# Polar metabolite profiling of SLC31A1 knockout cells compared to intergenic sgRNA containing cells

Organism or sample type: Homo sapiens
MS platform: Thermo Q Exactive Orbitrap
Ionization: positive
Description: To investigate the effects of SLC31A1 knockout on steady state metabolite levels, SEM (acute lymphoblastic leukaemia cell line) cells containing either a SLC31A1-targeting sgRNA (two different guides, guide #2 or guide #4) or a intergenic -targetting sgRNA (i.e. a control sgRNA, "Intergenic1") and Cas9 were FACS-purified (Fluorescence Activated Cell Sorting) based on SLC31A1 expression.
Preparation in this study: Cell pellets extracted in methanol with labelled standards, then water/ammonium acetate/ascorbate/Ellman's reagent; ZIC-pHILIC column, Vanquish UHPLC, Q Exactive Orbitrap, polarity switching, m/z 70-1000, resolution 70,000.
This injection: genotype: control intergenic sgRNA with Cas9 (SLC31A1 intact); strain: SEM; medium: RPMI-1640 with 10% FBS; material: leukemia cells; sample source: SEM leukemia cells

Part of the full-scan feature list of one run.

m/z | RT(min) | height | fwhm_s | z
136.062 | 11.11 | 6.2e6 | 19 | 1
188.176 | 11.11 | 1.7e6 | 62 | 1
337.171 | 11.13 | 1.6e6 | 15 | 1
247.094 | 11.15 | 2.0e6 | 23 | 1
228.050 | 11.17 | 1.7e6 | 10 | 1
405.009 | 11.19 | 1.3e6 | 13 | 1
274.055 | 11.19 | 1.2e6 | 13 | 1
210.061 | 11.23 | 3.2e6 | 9 | 1
231.011 | 11.27 | 2.3e6 | 13 | 1
180.050 | 11.27 | 1.3e6 | 9 | -
291.129 | 11.29 | 2.8e6 | 10 | 1
710.219 | 11.40 | 2.9e6 | 31 | -
621.442 | 11.40 | 1.6e6 | 34 | -
199.033 | 11.42 | 3.9e6 | 10 | 1
134.045 | 11.42 | 3.7e6 | 7 | 1
148.060 | 11.42 | 3.7e6 | 27 | -
177.051 | 11.42 | 3.1e6 | 10 | 1
267.063 | 11.42 | 2.9e6 | 10 | 1
828.088 | 11.42 | 1.7e6 | 30 | 1
258.061 | 11.42 | 1.5e6 | 12 | 1
171.113 | 11.44 | 5.2e6 | 16 | -
709.933 | 11.44 | 3.7e6 | 34 | -
710.076 | 11.44 | 3.4e6 | 34 | -
709.790 | 11.44 | 2.9e6 | 33 | -
710.362 | 11.44 | 1.7e6 | 35 | -
621.567 | 11.46 | 1.3e6 | 33 | -
305.097 | 11.48 | 5.2e6 | 10 | 1
327.079 | 11.48 | 5.0e6 | 10 | 1
621.317 | 11.50 | 1.6e6 | 35 | -
242.642 | 11.52 | 3.3e6 | 15 | 2
203.150 | 11.52 | 1.3e6 | 16 | 1
828.422 | 11.52 | 1.2e6 | 30 | -
277.103 | 11.54 | 2.5e6 | 11 | 1
307.076 | 11.99 | 2.1e6 | 11 | 1
239.139 | 12.03 | 2.6e6 | 466 | -
319.077 | 12.05 | 1.6e6 | 11 | 1
484.975 | 12.07 | 1.5e6 | 13 | 1
276.195 | 12.09 | 1.5e6 | 482 | -
164.103 | 12.09 | 1.3e6 | 21 | 1
184.073 | 12.18 | 4.9e6 | 33 | -
317.047 | 12.20 | 1.7e6 | 15 | 1
201.039 | 12.22 | 3.7e6 | 15 | 1
215.016 | 12.38 | 3.5e6 | 12 | 1
171.113 | 12.52 | 5.8e6 | 151 | -
328.075 | 12.63 | 1.2e6 | 9 | 1
133.097 | 12.73 | 1.9e6 | 16 | 1
116.071 | 12.73 | 1.8e6 | 16 | 1
161.128 | 12.89 | 1.6e6 | 8 | -
161.128 | 12.96 | 1.8e6 | 13 | 1
234.077 | 12.98 | 4.3e6 | 53 | 1
152.047 | 13.02 | 1.3e6 | 47 | -
246.181 | 13.58 | 1.2e6 | 20 | 1
88.076 | 13.74 | 1.4e6 | 241 | -
155.127 | 13.76 | 9.5e6 | 8 | -
147.113 | 13.76 | 2.9e6 | 18 | 1
130.086 | 13.78 | 2.2e6 | 19 | 1
137.103 | 13.80 | 6.8e6 | 19 | -
360.032 | 13.82 | 1.7e6 | 9 | 1
304.066 | 13.82 | 1.3e6 | 11 | 1
344.058 | 13.84 | 9.3e6 | 9 | 1
322.076 | 13.84 | 8.8e6 | 12 | 1
555.145 | 13.84 | 1.3e6 | 8 | 1
172.133 | 13.92 | 1.2e6 | 484 | -
88.076 | 13.96 | 1.3e6 | 19 | -
175.119 | 13.96 | 1.3e6 | 5 | -
104.070 | 14.18 | 2.4e6 | 25 | -
88.076 | 14.18 | 1.4e6 | 11 | -
146.165 | 14.20 | 2.0e6 | 64 | -
130.097 | 14.29 | 1.8e6 | 24 | -
175.119 | 14.31 | 1.3e8 | 25 | 1
158.092 | 14.31 | 2.0e6 | 25 | 1
146.165 | 14.35 | 2.0e6 | 61 | -
185.127 | 14.37 | 7.1e7 | 24 | 1
184.124 | 14.37 | 3.5e6 | 24 | -
176.116 | 14.37 | 1.8e6 | 25 | 1
88.076 | 14.47 | 1.5e6 | 21 | -
152.047 | 14.55 | 1.4e6 | 107 | -
88.076 | 14.79 | 1.4e6 | 19 | -
88.076 | 14.95 | 1.3e6 | 12 | -
152.047 | 15.05 | 1.3e6 | 22 | -
146.165 | 15.33 | 1.6e6 | 11 | -
257.932 | 15.57 | 1.7e6 | 19 | -
337.899 | 15.57 | 1.3e6 | 14 | -
104.070 | 15.65 | 3.0e6 | 167 | -
88.076 | 16.11 | 1.5e6 | 172 | -
152.047 | 16.11 | 1.3e6 | 59 | -
146.165 | 16.76 | 2.0e6 | 84 | -
152.047 | 17.12 | 1.3e6 | 11 | -
146.165 | 17.34 | 2.0e6 | 29 | -
152.047 | 17.48 | 1.2e6 | 11 | -
152.047 | 17.58 | 1.3e6 | 6 | -
146.165 | 17.62 | 2.1e6 | 6 | -
135.076 | 17.66 | 2.9e6 | 27 | 1
152.047 | 17.70 | 1.3e6 | 27 | -
165.087 | 17.72 | 1.7e6 | 30 | 1
146.165 | 17.84 | 2.1e6 | 18 | -
128.953 | 17.94 | 1.4e8 | 5 | -
146.165 | 17.98 | 2.1e6 | 24 | 1
234.077 | 18.00 | 3.3e6 | 135 | -
128.957 | 18.08 | 2.3e6 | 18 | -
128.948 | 18.08 | 2.1e6 | 12 | -
168.946 | 18.10 | 2.7e7 | 20 | -
296.917 | 18.10 | 4.4e6 | 17 | 1
508.846 | 18.10 | 3.3e6 | 15 | 1
486.864 | 18.10 | 2.9e6 | 17 | 1
592.828 | 18.10 | 2.4e6 | 15 | -
654.828 | 18.10 | 2.4e6 | 15 | 1
632.846 | 18.10 | 1.8e6 | 15 | -
548.865 | 18.10 | 1.6e6 | 17 | -
676.809 | 18.10 | 1.6e6 | 16 | -
128.953 | 18.12 | 3.3e8 | 18 | 1
234.917 | 18.12 | 7.3e7 | 18 | 1
274.910 | 18.12 | 6.8e7 | 17 | 1
340.881 | 18.12 | 3.4e7 | 17 | 1
380.874 | 18.12 | 2.1e7 | 16 | 1
446.845 | 18.12 | 1.3e7 | 15 | 1
318.899 | 18.12 | 7.7e6 | 17 | 1
486.838 | 18.12 | 7.3e6 | 15 | 1
402.881 | 18.12 | 5.9e6 | 17 | 1
552.810 | 18.12 | 5.8e6 | 15 | -
424.863 | 18.12 | 5.6e6 | 17 | 1
208.938 | 18.12 | 4.7e6 | 18 | -
314.902 | 18.12 | 3.0e6 | 16 | -
464.882 | 18.12 | 2.8e6 | 17 | 1
570.846 | 18.12 | 2.7e6 | 16 | 1
530.828 | 18.12 | 2.3e6 | 15 | -
658.773 | 18.12 | 2.3e6 | 14 | 1
592.802 | 18.12 | 2.3e6 | 15 | 1
614.809 | 18.12 | 1.9e6 | 15 | 1
636.791 | 18.12 | 1.8e6 | 15 | -
212.033 | 18.12 | 1.7e6 | 22 | 1
716.828 | 18.12 | 1.4e6 | 15 | 1
212.936 | 18.12 | 1.4e6 | 20 | -
698.791 | 18.12 | 1.3e6 | 16 | -
420.866 | 18.12 | 1.2e6 | 15 | -
738.810 | 18.12 | 1.2e6 | 16 | 1
252.928 | 18.14 | 3.6e6 | 18 | 1
358.892 | 18.14 | 2.2e6 | 17 | 1
822.792 | 18.16 | 1.2e6 | 15 | -
128.948 | 18.21 | 2.1e6 | 15 | -
250.891 | 18.41 | 1.8e6 | 13 | 1
290.884 | 18.41 | 1.4e6 | 12 | 1
144.927 | 18.45 | 1.2e7 | 16 | 1
78.956 | 18.51 | 1.5e6 | 19 | -
160.901 | 18.57 | 8.7e6 | 10 | 1
250.051 | 18.61 | 4.5e6 | 43 | 1
94.930 | 18.63 | 2.9e6 | 16 | -
176.875 | 18.65 | 4.5e6 | 16 | 1
128.953 | 18.75 | 2.8e6 | 5 | -
128.953 | 19.20 | 2.1e6 | 66 | 1
146.165 | 19.71 | 1.9e6 | 11 | -
239.139 | 19.91 | 1.5e6 | 80 | -
212.095 | 19.93 | 2.3e7 | 96 | -
234.077 | 19.93 | 2.6e6 | 49 | 1
104.071 | 19.95 | 1.4e6 | 64 | -
88.076 | 19.95 | 1.3e6 | 124 | -
